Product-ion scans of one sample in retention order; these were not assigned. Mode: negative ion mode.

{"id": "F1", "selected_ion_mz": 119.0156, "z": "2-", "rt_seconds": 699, "peaks": [[60.5967, 6], [60.9739, 17], [63.2766, 9], [76.9688, 86], [78.3681, 10], [84.4584, 6], [84.4632, 7], [94.9794, 64], [101.0048, 8], [119.0158, 100]]}

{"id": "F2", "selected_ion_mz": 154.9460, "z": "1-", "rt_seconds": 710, "peaks": [[54.0502, 1], [61.9301, 2], [62.0536, 3], [69.9008, 2], [76.9687, 3], [125.9516, 1], [132.0402, 2], [134.0122, 2], [154.9461, 100]]}

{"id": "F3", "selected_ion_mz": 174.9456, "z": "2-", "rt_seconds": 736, "peaks": [[59.4478, 1], [63.6936, 1], [64.8260, 1], [78.3642, 2], [78.9578, 100], [84.4632, 2], [88.4666, 3], [100.6560, 1], [134.0108, 1], [174.9476, 8]]}

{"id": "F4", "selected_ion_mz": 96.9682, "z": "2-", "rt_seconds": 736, "peaks": [[61.2501, 2], [62.0546, 1], [64.1136, 1], [69.8987, 1], [78.3632, 1], [78.9578, 100], [79.9561, 7], [84.4639, 2], [88.4638, 1], [96.9691, 7]]}

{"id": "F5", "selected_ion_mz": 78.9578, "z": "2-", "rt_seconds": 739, "peaks": [[62.0526, 1], [62.3186, 1], [62.7264, 1], [62.9627, 1], [63.5535, 1], [69.9008, 1], [78.9578, 100], [84.4625, 2], [87.2974, 1], [88.4670, 1]]}

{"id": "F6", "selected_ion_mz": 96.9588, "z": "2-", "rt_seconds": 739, "peaks": [[64.8258, 1], [78.3645, 1], [78.9578, 100], [79.9561, 9], [96.9588, 60]]}

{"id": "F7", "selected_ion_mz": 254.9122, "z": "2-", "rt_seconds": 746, "peaks": [[62.5898, 6], [69.8997, 5], [78.3632, 6], [78.9578, 44], [84.4617, 7], [156.9352, 50], [213.1185, 20], [218.8916, 6], [236.9024, 100], [254.9130, 35]]}

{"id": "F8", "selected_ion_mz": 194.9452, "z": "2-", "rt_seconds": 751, "peaks": [[61.2514, 6], [62.3194, 5], [78.9578, 81], [84.4616, 7], [96.9683, 100], [134.0059, 5], [176.9346, 10], [177.9028, 8], [214.8633, 7], [214.8884, 12]]}

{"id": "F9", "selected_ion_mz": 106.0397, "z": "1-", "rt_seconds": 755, "peaks": [[64.0180, 20], [65.0132, 26], [69.8973, 14], [106.0397, 100]]}

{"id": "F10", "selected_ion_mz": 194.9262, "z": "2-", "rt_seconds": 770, "peaks": [[61.1206, 2], [61.2505, 2], [61.3839, 2], [78.3631, 2], [79.9561, 3], [84.4630, 2], [96.9588, 100], [157.2746, 2], [177.9024, 2], [214.8777, 5]]}

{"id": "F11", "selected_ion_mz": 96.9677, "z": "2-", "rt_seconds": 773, "peaks": [[78.9578, 57], [79.9562, 100]]}

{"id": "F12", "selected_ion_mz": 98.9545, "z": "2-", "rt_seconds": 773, "peaks": [[59.4478, 2], [60.4699, 3], [62.0521, 2], [62.2519, 3], [62.3196, 2], [69.9016, 2], [78.3640, 3], [81.9520, 15], [88.4678, 3], [98.9548, 100]]}

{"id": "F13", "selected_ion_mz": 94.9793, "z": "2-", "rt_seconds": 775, "peaks": [[61.6495, 2], [64.5388, 2], [69.8980, 2], [75.9613, 2], [76.9688, 97], [78.3647, 3], [84.4623, 3], [88.4642, 2], [94.9794, 100], [100.6551, 2]]}

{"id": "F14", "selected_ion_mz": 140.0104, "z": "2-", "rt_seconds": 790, "peaks": [[58.0864, 6], [59.3850, 5], [59.7011, 5], [61.9315, 6], [62.3189, 5], [64.1141, 6], [69.8984, 7], [78.3652, 9], [78.9578, 100], [84.4600, 6]]}

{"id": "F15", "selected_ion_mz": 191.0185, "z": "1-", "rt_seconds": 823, "peaks": [[57.0335, 5], [58.0862, 3], [61.9161, 3], [62.0511, 3], [85.0283, 25], [87.0075, 42], [111.0075, 100], [129.0184, 9], [173.0079, 5], [191.0189, 26]]}

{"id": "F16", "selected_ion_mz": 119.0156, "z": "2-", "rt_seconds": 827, "peaks": [[59.3221, 8], [60.9738, 21], [62.0515, 8], [64.1135, 8], [76.9688, 76], [78.3647, 8], [84.4608, 8], [94.9794, 80], [101.0051, 8], [119.0158, 100]]}

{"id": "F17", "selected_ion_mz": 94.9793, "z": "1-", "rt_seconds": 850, "peaks": [[62.0494, 2], [76.9688, 100], [94.9793, 100]]}

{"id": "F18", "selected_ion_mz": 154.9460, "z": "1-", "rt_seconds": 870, "peaks": [[64.8975, 2], [69.8986, 2], [134.0031, 1], [154.9462, 100]]}

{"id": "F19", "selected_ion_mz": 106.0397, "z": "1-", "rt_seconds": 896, "peaks": [[53.9767, 8], [62.0520, 14], [64.0180, 20], [65.0134, 21], [106.0397, 100]]}

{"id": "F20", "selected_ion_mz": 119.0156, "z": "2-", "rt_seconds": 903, "peaks": [[60.9739, 14], [62.0519, 6], [76.9688, 83], [78.3661, 8], [84.4568, 8], [84.4619, 7], [88.4681, 6], [94.9794, 66], [119.0157, 100], [137.0261, 7]]}

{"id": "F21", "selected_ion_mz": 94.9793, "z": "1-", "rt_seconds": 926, "peaks": [[59.9661, 1], [69.9002, 1], [75.9608, 1], [76.9688, 100], [94.9794, 98]]}

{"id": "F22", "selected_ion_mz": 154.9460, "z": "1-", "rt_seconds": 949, "peaks": [[54.0525, 1], [61.9285, 1], [62.0519, 2], [66.8821, 2], [69.8980, 2], [76.9687, 2], [90.0528, 1], [134.0075, 2], [154.9462, 100]]}

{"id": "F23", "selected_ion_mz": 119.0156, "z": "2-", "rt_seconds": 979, "peaks": [[60.8590, 8], [60.9738, 14], [61.6495, 8], [62.7266, 7], [76.9687, 84], [84.4586, 9], [88.4665, 9], [94.9794, 74], [116.9999, 8], [119.0157, 100]]}

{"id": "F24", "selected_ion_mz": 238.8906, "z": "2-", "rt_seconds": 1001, "peaks": [[78.9578, 30], [158.9241, 43], [213.5082, 1], [220.8803, 3], [238.8909, 100]]}

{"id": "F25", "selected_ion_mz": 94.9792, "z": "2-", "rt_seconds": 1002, "peaks": [[61.9164, 1], [62.0493, 1], [62.0525, 1], [69.8974, 1], [76.9688, 100], [78.3641, 2], [88.4623, 1], [88.4677, 1], [90.5209, 1], [94.9793, 98]]}

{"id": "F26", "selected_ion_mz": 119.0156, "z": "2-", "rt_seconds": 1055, "peaks": [[60.4687, 6], [60.9739, 14], [61.3837, 6], [62.0523, 6], [76.9688, 80], [78.3633, 8], [84.4601, 7], [91.2383, 6], [94.9793, 67], [119.0157, 100]]}

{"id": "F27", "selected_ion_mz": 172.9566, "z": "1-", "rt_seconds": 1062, "peaks": [[76.9688, 7], [94.9792, 3], [154.9462, 100], [172.9568, 26]]}

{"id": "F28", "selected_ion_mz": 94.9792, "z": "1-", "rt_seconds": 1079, "peaks": [[75.9610, 2], [76.9688, 100], [94.9793, 97]]}

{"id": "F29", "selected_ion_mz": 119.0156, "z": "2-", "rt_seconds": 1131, "peaks": [[60.7282, 6], [60.9740, 15], [63.2770, 6], [75.9611, 6], [76.9687, 90], [94.9793, 88], [101.0051, 9], [119.0156, 100], [134.0098, 7], [137.0266, 7]]}

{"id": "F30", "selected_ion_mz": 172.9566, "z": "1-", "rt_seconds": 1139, "peaks": [[76.9688, 7], [94.9794, 3], [154.9461, 100], [172.9568, 26]]}

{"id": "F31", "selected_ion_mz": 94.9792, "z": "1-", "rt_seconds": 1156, "peaks": [[75.9608, 2], [76.9688, 100], [94.9793, 97]]}

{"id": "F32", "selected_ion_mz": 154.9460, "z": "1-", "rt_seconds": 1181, "peaks": [[53.8342, 1], [63.2754, 1], [76.9688, 2], [78.3632, 1], [83.8182, 1], [84.4563, 2], [87.5212, 1], [88.4648, 1], [136.9354, 1], [154.9462, 100]]}

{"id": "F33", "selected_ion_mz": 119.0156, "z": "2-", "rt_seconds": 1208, "peaks": [[60.9736, 12], [65.5476, 6], [76.9688, 89], [78.3638, 9], [84.4568, 10], [88.4679, 6], [94.9793, 81], [100.6535, 7], [101.0049, 8], [119.0157, 100]]}

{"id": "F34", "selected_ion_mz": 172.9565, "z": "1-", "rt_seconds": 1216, "peaks": [[76.9687, 7], [94.9794, 3], [154.9462, 100], [172.9568, 25]]}

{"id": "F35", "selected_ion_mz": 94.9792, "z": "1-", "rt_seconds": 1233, "peaks": [[62.0511, 1], [75.9609, 1], [76.9688, 97], [94.9793, 100]]}

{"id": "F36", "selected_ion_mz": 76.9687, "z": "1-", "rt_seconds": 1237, "peaks": [[59.9660, 5], [60.3395, 2], [60.4695, 2], [61.1208, 2], [61.5152, 2], [61.7795, 2], [62.0488, 3], [62.0520, 3], [62.8627, 3], [76.9688, 100]]}

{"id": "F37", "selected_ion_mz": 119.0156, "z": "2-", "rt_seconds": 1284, "peaks": [[60.4689, 7], [60.9740, 12], [61.6479, 6], [62.0518, 7], [76.9688, 86], [84.4594, 7], [88.4676, 7], [94.9793, 71], [116.9997, 7], [119.0157, 100]]}

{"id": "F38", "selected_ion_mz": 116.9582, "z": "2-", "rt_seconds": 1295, "peaks": [[58.0853, 57], [60.0820, 58], [62.0480, 100], [65.5476, 55], [78.3649, 65], [84.4535, 78], [85.7436, 53], [90.2866, 58]]}

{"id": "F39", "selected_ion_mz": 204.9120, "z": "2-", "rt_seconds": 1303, "peaks": [[56.9945, 52], [59.9840, 48], [72.9684, 5], [78.3619, 3], [84.5674, 3], [88.4675, 3], [100.6547, 3], [204.9123, 100], [214.5222, 8], [222.9233, 17]]}

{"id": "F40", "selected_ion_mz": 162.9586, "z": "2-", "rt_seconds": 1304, "peaks": [[56.9945, 100], [59.9842, 9], [60.4683, 6], [62.0507, 6], [88.4668, 6], [122.9664, 6], [140.9767, 19], [162.9586, 5], [166.9568, 14], [184.9671, 69]]}

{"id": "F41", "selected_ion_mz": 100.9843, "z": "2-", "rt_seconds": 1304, "peaks": [[62.4543, 56], [62.7133, 59], [63.2758, 54], [65.5481, 57], [78.3658, 100], [84.4551, 68], [87.9745, 58], [88.4309, 68], [88.4662, 91], [115.5487, 65]]}

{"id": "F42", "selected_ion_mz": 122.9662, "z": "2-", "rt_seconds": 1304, "peaks": [[56.9945, 89], [59.9840, 94], [63.8326, 62], [64.1150, 55], [78.3649, 97], [84.4537, 53], [84.4587, 100], [88.4685, 55], [115.5459, 70], [134.0088, 58]]}

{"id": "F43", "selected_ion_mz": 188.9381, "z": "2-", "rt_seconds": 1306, "peaks": [[56.9945, 73], [59.9840, 69], [61.1197, 11], [63.1371, 9], [78.3652, 11], [84.4570, 12], [88.4676, 10], [134.0084, 9], [188.9385, 66], [206.9488, 100]]}

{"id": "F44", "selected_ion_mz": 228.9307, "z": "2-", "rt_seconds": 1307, "peaks": [[56.9946, 34], [59.9840, 26], [62.0473, 4], [65.5470, 3], [84.4551, 4], [162.9598, 4], [188.9384, 58], [206.9489, 100], [213.3484, 13], [228.9311, 6]]}

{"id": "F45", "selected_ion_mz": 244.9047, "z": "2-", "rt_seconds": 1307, "peaks": [[56.9945, 45], [59.9840, 43], [188.9383, 68], [204.9124, 44], [206.9488, 100], [213.3323, 6], [213.3571, 13], [222.9238, 6], [250.9395, 57], [266.9138, 10]]}

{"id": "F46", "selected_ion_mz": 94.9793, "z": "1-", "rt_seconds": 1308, "peaks": [[61.9292, 1], [69.8994, 1], [75.9608, 2], [76.9688, 95], [94.9793, 100]]}

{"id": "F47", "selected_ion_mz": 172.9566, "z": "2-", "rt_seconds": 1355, "peaks": [[62.0504, 3], [64.5406, 2], [69.8996, 2], [76.9688, 6], [78.3646, 3], [88.4658, 3], [94.9791, 2], [131.0814, 25], [154.9462, 100], [172.9570, 28]]}

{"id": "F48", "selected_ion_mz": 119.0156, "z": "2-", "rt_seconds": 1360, "peaks": [[60.9738, 13], [62.0479, 6], [63.4148, 6], [69.8995, 6], [76.9688, 79], [78.3633, 7], [84.4571, 6], [94.9793, 67], [101.0052, 10], [119.0157, 100]]}

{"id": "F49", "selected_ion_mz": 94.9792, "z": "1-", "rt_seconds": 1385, "peaks": [[59.9660, 1], [75.9611, 1], [76.9688, 99], [94.9793, 100]]}

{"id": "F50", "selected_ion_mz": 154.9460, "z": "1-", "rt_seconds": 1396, "peaks": [[61.9277, 2], [62.0466, 3], [62.9996, 2], [69.8987, 2], [73.8845, 1], [134.0098, 2], [154.9462, 100]]}

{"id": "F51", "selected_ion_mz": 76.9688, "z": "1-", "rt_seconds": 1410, "peaks": [[52.6568, 2], [59.9661, 3], [60.9894, 3], [61.5162, 2], [62.0483, 3], [62.1838, 2], [63.2759, 3], [66.6842, 2], [67.6387, 2], [76.9688, 100]]}

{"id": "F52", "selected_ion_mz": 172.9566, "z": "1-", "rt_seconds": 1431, "peaks": [[76.9688, 6], [94.9792, 3], [154.9462, 100], [172.9569, 24]]}

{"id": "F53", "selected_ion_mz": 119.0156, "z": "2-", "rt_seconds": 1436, "peaks": [[60.4689, 7], [60.9740, 16], [61.2518, 6], [76.9688, 79], [78.3636, 6], [88.4651, 6], [94.9793, 71], [101.0050, 6], [119.0156, 100], [137.0267, 6]]}

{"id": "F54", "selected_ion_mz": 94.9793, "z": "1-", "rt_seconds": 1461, "peaks": [[75.9611, 1], [76.9688, 100], [94.9793, 99]]}

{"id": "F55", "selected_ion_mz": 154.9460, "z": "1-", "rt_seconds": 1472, "peaks": [[54.0048, 1], [62.0484, 1], [66.8823, 1], [67.0322, 1], [69.8987, 1], [76.9688, 3], [136.9364, 1], [148.1579, 1], [154.9462, 100]]}

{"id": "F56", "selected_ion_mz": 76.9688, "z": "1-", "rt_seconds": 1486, "peaks": [[59.9661, 4], [60.4691, 2], [61.7815, 3], [62.0470, 2], [62.0501, 2], [62.1854, 2], [62.3196, 2], [62.8629, 2], [69.8994, 2], [76.9688, 100]]}

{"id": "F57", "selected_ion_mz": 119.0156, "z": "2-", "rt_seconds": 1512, "peaks": [[60.8586, 7], [60.9740, 14], [61.6493, 6], [62.0484, 7], [76.9688, 85], [78.3650, 7], [88.4681, 7], [94.9793, 69], [101.0053, 9], [119.0158, 100]]}

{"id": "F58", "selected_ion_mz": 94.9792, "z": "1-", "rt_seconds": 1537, "peaks": [[75.9610, 1], [76.9688, 99], [94.9793, 100]]}

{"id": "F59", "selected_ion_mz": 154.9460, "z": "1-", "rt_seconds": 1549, "peaks": [[51.9210, 1], [56.0121, 1], [58.0851, 1], [62.0488, 1], [76.9689, 2], [94.9794, 1], [134.0054, 1], [154.9462, 100]]}

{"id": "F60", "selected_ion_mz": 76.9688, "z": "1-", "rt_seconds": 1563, "peaks": [[57.0063, 2], [59.9661, 3], [60.4692, 2], [60.5327, 2], [62.0467, 2], [62.0499, 2], [63.5527, 2], [69.0346, 2], [69.8997, 2], [76.9688, 100]]}

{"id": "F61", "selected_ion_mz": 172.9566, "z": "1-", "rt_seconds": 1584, "peaks": [[76.9687, 7], [94.9793, 3], [154.9462, 100], [172.9568, 25]]}

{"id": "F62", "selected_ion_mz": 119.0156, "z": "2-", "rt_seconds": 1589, "peaks": [[60.9740, 14], [66.2838, 5], [69.8989, 6], [76.9688, 83], [78.3346, 5], [78.3624, 5], [88.4667, 6], [94.9794, 76], [116.9997, 5], [119.0158, 100]]}

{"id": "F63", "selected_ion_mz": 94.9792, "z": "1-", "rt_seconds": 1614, "peaks": [[59.9661, 1], [75.9609, 2], [76.9688, 99], [94.9793, 100]]}

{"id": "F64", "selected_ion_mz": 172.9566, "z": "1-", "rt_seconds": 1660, "peaks": [[76.9688, 7], [94.9793, 3], [154.9462, 100], [172.9568, 27]]}

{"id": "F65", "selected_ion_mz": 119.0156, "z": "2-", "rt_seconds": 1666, "peaks": [[60.9738, 18], [61.2522, 6], [69.9006, 5], [76.9688, 77], [78.3643, 6], [94.9793, 73], [100.6561, 6], [101.0053, 8], [115.5536, 5], [119.0157, 100]]}

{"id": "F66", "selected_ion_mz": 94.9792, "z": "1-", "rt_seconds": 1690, "peaks": [[75.9610, 1], [76.9688, 100], [94.9793, 98]]}

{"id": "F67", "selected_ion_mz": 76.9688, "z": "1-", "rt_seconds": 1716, "peaks": [[59.1971, 2], [59.9661, 4], [60.7274, 2], [61.9238, 2], [62.0471, 2], [62.0499, 2], [62.1832, 2], [69.8721, 2], [69.8993, 2], [76.9688, 100]]}

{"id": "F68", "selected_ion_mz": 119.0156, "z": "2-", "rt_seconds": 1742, "peaks": [[60.9740, 17], [61.3835, 8], [62.5902, 6], [76.9688, 88], [78.3630, 11], [84.5673, 11], [94.9793, 81], [101.0054, 7], [116.9999, 7], [119.0157, 100]]}

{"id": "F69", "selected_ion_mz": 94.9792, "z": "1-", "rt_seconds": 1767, "peaks": [[75.9609, 1], [76.9688, 100], [94.9793, 99]]}

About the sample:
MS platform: Thermo Q Exactive Orbitrap
This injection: run type: blank
Project: Exogenous L-serine supply protects against retinopathy of prematurity in a murine model
